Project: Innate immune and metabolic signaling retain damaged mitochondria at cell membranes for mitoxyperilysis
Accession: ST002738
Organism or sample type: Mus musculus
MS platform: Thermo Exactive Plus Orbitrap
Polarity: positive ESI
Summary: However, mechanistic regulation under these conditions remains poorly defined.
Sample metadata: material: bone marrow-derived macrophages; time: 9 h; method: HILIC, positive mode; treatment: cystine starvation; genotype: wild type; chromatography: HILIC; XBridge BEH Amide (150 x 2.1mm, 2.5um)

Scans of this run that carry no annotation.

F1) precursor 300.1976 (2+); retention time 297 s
62.0602 (0.20)
81.0698 (0.19)
102.0913 (1.00)
123.1167 (0.61)
159.0651 (0.14)
193.1384 (0.54)
202.1073 (0.48)
216.1228 (0.48)
302.1955 (0.18)
324.2162 (0.12)

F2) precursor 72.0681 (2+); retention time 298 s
54.0341 (0.09)
55.0181 (0.02)
55.0419 (0.38)
55.0545 (0.14)
57.0450 (0.02)
57.0575 (0.03)
72.0682 (1.00)

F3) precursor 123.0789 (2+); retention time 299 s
82.0525 (1.00)
123.0799 (0.09)

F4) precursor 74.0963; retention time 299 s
74.0600 (0.01)
74.0964 (1.00)

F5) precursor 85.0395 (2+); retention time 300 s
85.0396 (1.00)
85.0759 (0.01)

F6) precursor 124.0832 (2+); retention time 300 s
73.8355 (0.01)
82.0525 (0.01)
83.0560 (0.02)
83.0603 (0.05)
109.1010 (0.01)
124.0869 (1.00)

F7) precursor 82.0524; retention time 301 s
54.0342 (0.19)
55.0374 (0.51)
82.0525 (1.00)

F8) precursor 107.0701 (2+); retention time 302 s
63.0442 (0.03)
66.0339 (1.00)
79.0542 (0.16)
89.0596 (0.34)
91.0542 (0.18)
105.0697 (0.08)
109.0648 (0.03)
119.0604 (0.09)

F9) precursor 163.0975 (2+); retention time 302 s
54.0341 (1.00)
55.0545 (0.07)
57.0701 (0.21)
81.0447 (0.67)
82.0525 (0.02)
89.0596 (0.19)
101.0960 (0.02)
122.0712 (0.60)
136.0869 (0.05)
163.0977 (0.32)

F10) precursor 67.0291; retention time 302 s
65.0387 (0.01)
67.0291 (1.00)

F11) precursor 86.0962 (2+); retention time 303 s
53.0025 (0.06)
56.0498 (0.02)
57.0575 (0.04)
58.0527 (0.05)
58.0654 (0.35)
68.0495 (0.02)
69.0335 (0.02)
69.0699 (0.16)
86.0963 (1.00)
91.6224 (0.01)

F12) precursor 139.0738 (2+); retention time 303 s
93.0698 (0.22)
96.0807 (0.59)
97.0648 (0.71)
97.0759 (0.50)
98.0474 (1.00)
98.0963 (0.47)
111.0916 (0.51)
121.1011 (0.77)
122.0963 (0.40)
139.0751 (0.61)

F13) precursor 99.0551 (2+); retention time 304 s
54.0341 (0.04)
57.0450 (0.23)
57.0576 (0.05)
58.0290 (0.38)
58.0528 (0.06)
71.0491 (0.04)
72.0444 (0.33)
81.0698 (0.05)
82.0481 (0.15)
99.0552 (1.00)

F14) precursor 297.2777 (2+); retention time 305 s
57.0701 (0.16)
69.0699 (0.24)
81.0698 (0.15)
83.0854 (0.22)
95.0854 (0.17)
97.1011 (0.18)
107.0854 (0.13)
121.1011 (0.16)
133.0647 (1.00)
135.1167 (0.16)

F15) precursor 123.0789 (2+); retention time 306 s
82.0525 (1.00)
123.0803 (0.17)

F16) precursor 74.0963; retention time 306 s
74.0600 (0.01)
74.0964 (1.00)

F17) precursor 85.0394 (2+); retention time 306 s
85.0396 (1.00)
85.0647 (0.01)
85.0759 (0.01)

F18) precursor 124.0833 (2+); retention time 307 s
73.8357 (0.01)
82.0525 (0.01)
83.0559 (0.02)
83.0603 (0.04)
124.0869 (1.00)

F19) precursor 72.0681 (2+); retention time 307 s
54.0341 (0.08)
55.0419 (0.42)
55.0545 (0.29)
56.0497 (0.02)
57.0575 (0.10)
72.0682 (1.00)

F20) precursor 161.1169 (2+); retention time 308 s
57.0337 (0.03)
59.0494 (1.00)
68.0495 (0.05)
79.0290 (0.07)
93.0447 (0.07)
95.0603 (0.02)
101.0597 (0.04)
103.0752 (0.04)
120.0556 (0.16)
121.0633 (0.05)

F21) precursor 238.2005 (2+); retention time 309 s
57.0338 (0.04)
59.0494 (1.00)
60.0527 (0.34)
100.0392 (0.04)
103.0753 (0.07)
104.0786 (0.05)
117.0910 (0.03)

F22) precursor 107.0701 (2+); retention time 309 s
66.0339 (1.00)
79.0542 (0.08)
89.0596 (0.26)
91.0541 (0.16)
105.0698 (0.07)
109.0647 (0.02)
119.0604 (0.04)

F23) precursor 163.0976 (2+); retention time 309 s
54.0341 (1.00)
55.0545 (0.04)
57.0701 (0.12)
81.0447 (0.67)
82.0525 (0.04)
89.0596 (0.11)
122.0712 (0.53)
136.0872 (0.03)
140.0818 (0.05)
163.0978 (0.25)

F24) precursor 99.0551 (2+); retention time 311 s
53.0026 (0.09)
57.0338 (0.10)
57.0450 (0.22)
58.0290 (0.30)
58.0528 (0.08)
71.0491 (0.08)
72.0444 (0.25)
81.0699 (0.09)
82.0480 (0.14)
99.0552 (1.00)

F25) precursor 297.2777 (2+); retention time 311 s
69.0335 (0.04)
69.0699 (0.03)
81.0334 (0.03)
83.0490 (0.03)
83.0854 (0.02)
97.1011 (0.02)
107.0854 (0.04)
133.0647 (1.00)
151.0753 (0.02)

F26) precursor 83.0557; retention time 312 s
53.0389 (0.03)
55.0545 (1.00)
56.0498 (0.42)

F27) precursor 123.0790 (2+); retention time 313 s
67.0543 (0.03)
81.0698 (0.06)
95.0855 (0.03)
123.0804 (1.00)

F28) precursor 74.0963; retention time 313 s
56.0497 (0.01)
74.0964 (1.00)

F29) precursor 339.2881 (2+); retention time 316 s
55.0545 (0.40)
57.0337 (0.41)
57.0701 (0.40)
69.0699 (1.00)
81.0698 (0.53)
83.0854 (0.80)
95.0854 (0.60)
97.1011 (0.49)
120.0807 (0.68)
128.0527 (0.91)

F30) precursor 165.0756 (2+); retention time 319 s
55.0545 (0.08)
57.0338 (0.12)
61.0286 (0.11)
69.0336 (1.00)
71.0492 (0.08)
83.0491 (0.41)
85.0284 (0.41)
103.0389 (0.20)
111.0440 (0.25)
129.0546 (0.18)

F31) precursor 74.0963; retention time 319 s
74.0964 (1.00)

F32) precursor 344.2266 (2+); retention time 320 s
69.0336 (0.04)
87.0441 (0.03)
89.0596 (1.00)
129.0546 (0.04)
133.0859 (0.37)
135.0804 (0.11)
177.1119 (0.05)

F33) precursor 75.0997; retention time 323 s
75.0552 (0.01)
75.0998 (1.00)

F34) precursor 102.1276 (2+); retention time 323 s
56.0497 (0.02)
57.0701 (0.06)
58.0653 (0.05)
60.0810 (0.01)
72.0808 (0.02)
74.0236 (0.09)
74.0600 (0.05)
74.0964 (0.11)
84.0443 (0.03)
102.1277 (1.00)

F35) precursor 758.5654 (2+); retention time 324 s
60.0810 (0.03)
86.0963 (0.12)
124.9997 (0.05)
184.0731 (1.00)

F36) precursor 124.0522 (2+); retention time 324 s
79.0371 (0.07)
80.0494 (0.22)
81.0528 (1.00)
97.0477 (0.21)
107.0320 (0.10)

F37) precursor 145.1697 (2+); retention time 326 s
58.0654 (0.18)
62.9292 (0.16)
72.0808 (0.02)
86.0600 (0.03)
100.1120 (0.30)
103.9554 (0.05)
121.9661 (1.00)
145.1698 (0.05)

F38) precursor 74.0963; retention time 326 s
74.0964 (1.00)

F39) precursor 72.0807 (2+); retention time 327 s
55.0545 (0.02)
57.0575 (0.01)
72.0808 (1.00)

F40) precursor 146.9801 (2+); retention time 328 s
64.9273 (0.16)
105.9536 (0.04)
123.9643 (1.00)

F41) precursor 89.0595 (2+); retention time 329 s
52.0973 (0.03)
71.0685 (0.07)
72.0443 (0.29)
72.0807 (0.20)
73.7087 (0.03)
77.6741 (0.04)
81.5593 (0.03)
84.2636 (0.03)
89.0596 (1.00)
93.0886 (0.03)

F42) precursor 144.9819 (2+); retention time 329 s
58.0654 (0.13)
62.9292 (0.15)
86.0599 (0.03)
100.1120 (0.22)
103.9554 (0.05)
121.9660 (1.00)

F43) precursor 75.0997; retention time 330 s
58.0290 (0.01)
75.0997 (1.00)

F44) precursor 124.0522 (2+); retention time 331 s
80.0494 (0.30)
81.0528 (1.00)
96.0443 (0.07)
97.0477 (0.23)
107.0320 (0.10)

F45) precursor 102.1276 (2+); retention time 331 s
56.0498 (0.01)
57.0701 (0.06)
58.0653 (0.04)
58.0735 (0.01)
72.0807 (0.02)
74.0236 (0.06)
74.0600 (0.03)
74.0964 (0.12)
84.0443 (0.02)
102.1277 (1.00)

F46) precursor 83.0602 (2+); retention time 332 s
53.0025 (0.02)
53.0389 (0.03)
55.0545 (0.82)
56.0498 (1.00)
83.0603 (0.96)

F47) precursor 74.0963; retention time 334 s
74.0964 (1.00)

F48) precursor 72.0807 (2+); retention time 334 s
55.0419 (0.01)
55.0545 (0.02)
57.0576 (0.01)
72.0808 (1.00)

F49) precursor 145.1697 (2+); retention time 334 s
58.0654 (0.13)
62.9292 (0.15)
86.0600 (0.02)
100.1120 (0.21)
103.9554 (0.05)
121.9661 (1.00)
145.1698 (0.04)

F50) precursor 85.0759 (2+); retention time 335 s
58.0654 (0.13)
67.0544 (0.02)
68.0496 (0.17)
85.0760 (1.00)
91.6226 (0.02)

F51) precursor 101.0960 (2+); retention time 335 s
53.0025 (0.05)
55.0545 (0.18)
56.0497 (0.02)
57.0701 (0.66)
58.0290 (0.04)
59.0606 (1.00)
60.0446 (0.07)
84.0682 (0.02)

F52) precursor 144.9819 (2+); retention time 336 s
58.0654 (0.11)
62.9292 (0.16)
100.1120 (0.21)
103.9554 (0.04)
121.9661 (1.00)
144.9821 (0.02)

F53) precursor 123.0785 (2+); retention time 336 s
78.0338 (0.09)
80.0494 (1.00)
82.0525 (0.27)
96.0443 (0.26)
106.0286 (0.11)

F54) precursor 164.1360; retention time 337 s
57.0701 (0.02)
58.0735 (0.03)
80.0494 (0.04)
89.0596 (0.02)
90.0630 (0.02)
123.0552 (1.00)

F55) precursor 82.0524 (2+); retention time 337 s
54.0342 (0.27)
55.0375 (0.79)
55.0545 (0.15)
62.3872 (0.03)
64.9968 (0.04)
67.0291 (0.17)
67.0417 (0.11)
68.9071 (0.03)
77.7650 (0.03)
82.0525 (1.00)

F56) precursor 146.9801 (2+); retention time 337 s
64.9274 (0.16)
105.9536 (0.04)
123.9643 (1.00)

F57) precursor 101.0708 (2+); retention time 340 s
55.0545 (0.11)
56.0497 (0.03)
57.0701 (0.33)
58.0290 (0.04)
59.0606 (1.00)
60.0446 (0.08)
84.0681 (0.02)
101.0709 (0.11)

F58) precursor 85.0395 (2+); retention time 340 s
58.0654 (0.01)
68.0495 (0.01)
85.0396 (1.00)

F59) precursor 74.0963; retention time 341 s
74.0600 (0.01)
74.0964 (1.00)

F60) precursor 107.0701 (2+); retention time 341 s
63.0441 (0.04)
66.0339 (1.00)
79.0542 (0.04)
89.0596 (0.74)
90.0238 (0.02)
91.0542 (0.05)
94.0741 (0.02)
105.0700 (0.02)
107.0701 (0.03)
122.4192 (0.02)

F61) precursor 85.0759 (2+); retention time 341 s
58.0653 (0.17)
85.0760 (1.00)

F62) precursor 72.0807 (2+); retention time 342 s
54.0341 (0.01)
55.0420 (0.02)
55.0545 (0.02)
57.0576 (0.01)
72.0808 (1.00)

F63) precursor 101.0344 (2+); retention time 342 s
53.0025 (0.02)
55.0545 (0.10)
56.0498 (0.03)
57.0701 (0.31)
58.0290 (0.04)
59.0606 (1.00)
60.0446 (0.10)
84.0682 (0.02)
101.0345 (0.11)

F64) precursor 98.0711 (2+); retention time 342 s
54.0341 (0.14)
55.0545 (0.10)
56.0498 (0.51)
57.0450 (0.23)
69.0573 (0.13)
70.0652 (1.00)
79.0542 (0.11)
81.0447 (0.65)
81.0698 (0.24)
98.0712 (1.00)

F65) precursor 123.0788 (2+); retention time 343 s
78.0338 (0.05)
80.0494 (0.79)
82.0525 (1.00)
96.0443 (0.18)
106.0286 (0.07)

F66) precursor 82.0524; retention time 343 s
50.0083 (0.11)
54.0341 (0.13)
55.0375 (0.74)
67.0292 (0.21)
82.0525 (1.00)

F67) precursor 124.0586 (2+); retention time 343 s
73.8622 (0.01)
80.0494 (0.02)
81.0528 (0.06)
81.0698 (0.02)
83.0560 (0.03)
83.0603 (0.05)
96.0807 (0.01)
97.0477 (0.01)
107.0319 (0.01)
124.0586 (1.00)

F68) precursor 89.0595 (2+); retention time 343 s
55.4002 (0.03)
71.0685 (0.08)
72.0444 (0.28)
75.2647 (0.04)
78.9724 (0.03)
79.6989 (0.03)
85.0813 (0.03)
89.0596 (1.00)
91.6227 (0.05)
92.2560 (0.03)

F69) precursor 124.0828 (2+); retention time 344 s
80.0494 (0.16)
81.0528 (0.40)
81.0699 (0.11)
82.0525 (0.27)
83.0239 (0.10)
83.0559 (0.48)
83.0603 (1.00)
97.0477 (0.11)

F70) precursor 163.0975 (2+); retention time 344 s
54.0342 (0.68)
55.0545 (0.37)
57.0701 (1.00)
81.0447 (0.47)
89.0597 (0.86)
101.0961 (0.25)
107.0703 (0.11)
112.6353 (0.05)
122.0712 (0.57)
163.0978 (0.12)

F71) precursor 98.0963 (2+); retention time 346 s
54.0341 (0.18)
55.0545 (0.03)
56.0498 (0.15)
57.0450 (0.22)
69.0573 (0.04)
70.0651 (0.29)
79.0542 (0.03)
81.0447 (0.63)
81.0698 (0.07)
98.0964 (1.00)

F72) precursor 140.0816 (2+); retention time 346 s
57.0450 (0.06)
58.0290 (1.00)
81.0209 (0.03)
83.0491 (0.16)
96.0807 (0.02)
98.0712 (0.47)
98.0964 (0.02)
99.0552 (0.44)
122.0712 (0.23)
140.0818 (0.36)

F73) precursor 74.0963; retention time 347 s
74.0600 (0.01)
74.0964 (1.00)

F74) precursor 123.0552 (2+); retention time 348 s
78.0337 (0.01)
80.0494 (0.10)
82.0525 (0.35)
96.0443 (0.02)
106.0287 (0.01)
123.0552 (1.00)

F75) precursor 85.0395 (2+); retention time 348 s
85.0396 (1.00)
85.0759 (0.01)

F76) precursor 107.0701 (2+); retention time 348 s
55.3275 (0.03)
63.0442 (0.04)
66.0339 (1.00)
66.4751 (0.03)
79.0542 (0.06)
85.9329 (0.03)
89.0596 (0.68)
105.0697 (0.03)
107.0702 (0.04)
109.5718 (0.03)

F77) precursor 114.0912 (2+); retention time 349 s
58.0654 (0.01)
69.0699 (0.04)
70.0651 (0.03)
72.0807 (0.05)
79.0542 (0.05)
86.0600 (0.03)
86.0963 (0.01)
96.0807 (0.05)
97.0647 (0.01)
114.0913 (1.00)

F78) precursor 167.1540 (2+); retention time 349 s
70.0651 (0.02)
72.0807 (0.03)
96.0806 (0.08)
98.0963 (0.02)
122.0963 (0.10)
124.1120 (0.07)
125.0821 (1.00)
150.1276 (0.11)
167.1541 (0.45)

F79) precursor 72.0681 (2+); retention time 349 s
54.0341 (0.11)
55.0419 (0.40)
55.0545 (0.07)
72.0682 (1.00)

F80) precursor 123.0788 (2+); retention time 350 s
80.0494 (0.14)
82.0524 (1.00)
96.0442 (0.04)
123.0788 (0.06)

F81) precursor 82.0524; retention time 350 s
55.0375 (0.29)
70.0091 (0.19)
77.9604 (0.18)
82.0525 (1.00)

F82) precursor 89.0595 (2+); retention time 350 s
59.0854 (0.04)
64.6400 (0.04)
67.8415 (0.04)
69.7524 (0.04)
71.0684 (0.07)
72.0444 (0.30)
86.8428 (0.04)
89.0596 (1.00)
99.4812 (0.04)
105.1827 (0.04)

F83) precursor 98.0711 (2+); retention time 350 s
54.0341 (0.19)
56.0372 (0.03)
56.0497 (0.12)
57.0450 (0.24)
70.0651 (0.21)
71.0604 (0.03)
79.0542 (0.03)
81.0446 (0.70)
81.0698 (0.05)
98.0712 (1.00)

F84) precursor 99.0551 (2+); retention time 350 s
57.0450 (0.22)
57.0575 (0.04)
58.0290 (0.29)
58.0528 (0.05)
58.0653 (0.05)
71.0603 (0.04)
72.0444 (0.26)
81.0698 (0.05)
82.0480 (0.14)
99.0552 (1.00)

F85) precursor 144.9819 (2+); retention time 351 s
57.0701 (0.06)
58.0654 (0.05)
62.9292 (0.14)
89.0596 (0.07)
100.1120 (0.08)
103.9554 (0.04)
121.9660 (1.00)
144.9820 (0.02)

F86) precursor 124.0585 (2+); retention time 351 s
82.0525 (0.22)
83.0559 (0.44)
83.0603 (0.85)
124.0586 (1.00)

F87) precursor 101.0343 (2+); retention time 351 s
55.0545 (0.12)
56.0497 (0.03)
57.0701 (0.38)
58.0290 (0.04)
59.0606 (1.00)
60.0446 (0.13)
84.0681 (0.02)
101.0345 (0.11)

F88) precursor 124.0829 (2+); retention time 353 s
82.0525 (0.01)
83.0559 (0.02)
83.0603 (0.05)
124.0869 (1.00)

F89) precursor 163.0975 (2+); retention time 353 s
54.0341 (1.00)
55.0545 (0.15)
57.0701 (0.40)
81.0447 (0.63)
83.0855 (0.06)
89.0596 (0.41)
101.0961 (0.05)
107.0702 (0.06)
122.0712 (0.53)
163.0977 (0.26)

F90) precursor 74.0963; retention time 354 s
74.0601 (0.01)
74.0964 (1.00)

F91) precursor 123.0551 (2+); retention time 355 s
80.0494 (0.08)
82.0525 (0.45)
96.0443 (0.02)
106.0287 (0.01)
123.0552 (1.00)

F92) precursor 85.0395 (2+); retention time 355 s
85.0396 (1.00)
85.0759 (0.01)

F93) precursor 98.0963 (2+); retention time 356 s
54.0342 (0.27)
56.0372 (0.04)
56.0498 (0.12)
57.0212 (0.03)
57.0450 (0.36)
70.0652 (0.21)
71.0604 (0.04)
81.0447 (1.00)
81.0698 (0.05)
98.0964 (0.78)

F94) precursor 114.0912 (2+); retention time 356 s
58.0654 (0.01)
69.0699 (0.04)
70.0652 (0.03)
72.0808 (0.04)
74.0474 (0.01)
79.0542 (0.05)
86.0600 (0.02)
96.0807 (0.04)
97.0648 (0.02)
114.0913 (1.00)

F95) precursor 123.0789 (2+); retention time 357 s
80.0494 (0.16)
82.0525 (1.00)
96.0443 (0.03)
123.0790 (0.05)

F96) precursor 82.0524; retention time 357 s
54.0341 (0.36)
55.0375 (0.76)
60.0724 (0.06)
67.0291 (0.09)
82.0526 (1.00)

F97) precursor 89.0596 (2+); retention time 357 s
53.5989 (0.03)
62.5015 (0.03)
65.8776 (0.03)
66.8673 (0.03)
71.0685 (0.09)
72.0444 (0.37)
72.4438 (0.03)
89.0596 (1.00)
99.5899 (0.04)
108.9554 (0.03)

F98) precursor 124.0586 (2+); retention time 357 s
82.0525 (0.36)
83.0239 (0.16)
83.0559 (0.41)
83.0603 (1.00)
124.0585 (0.84)

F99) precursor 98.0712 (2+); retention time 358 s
54.0341 (0.18)
56.0372 (0.05)
56.0497 (0.10)
57.0212 (0.03)
57.0450 (0.24)
70.0651 (0.16)
71.0604 (0.03)
81.0447 (0.66)
81.0698 (0.04)
98.0712 (1.00)

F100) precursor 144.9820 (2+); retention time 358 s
57.0701 (0.03)
58.0653 (0.04)
62.9292 (0.14)
89.0596 (0.03)
100.1120 (0.06)
103.9554 (0.04)
121.9660 (1.00)
144.9820 (0.02)
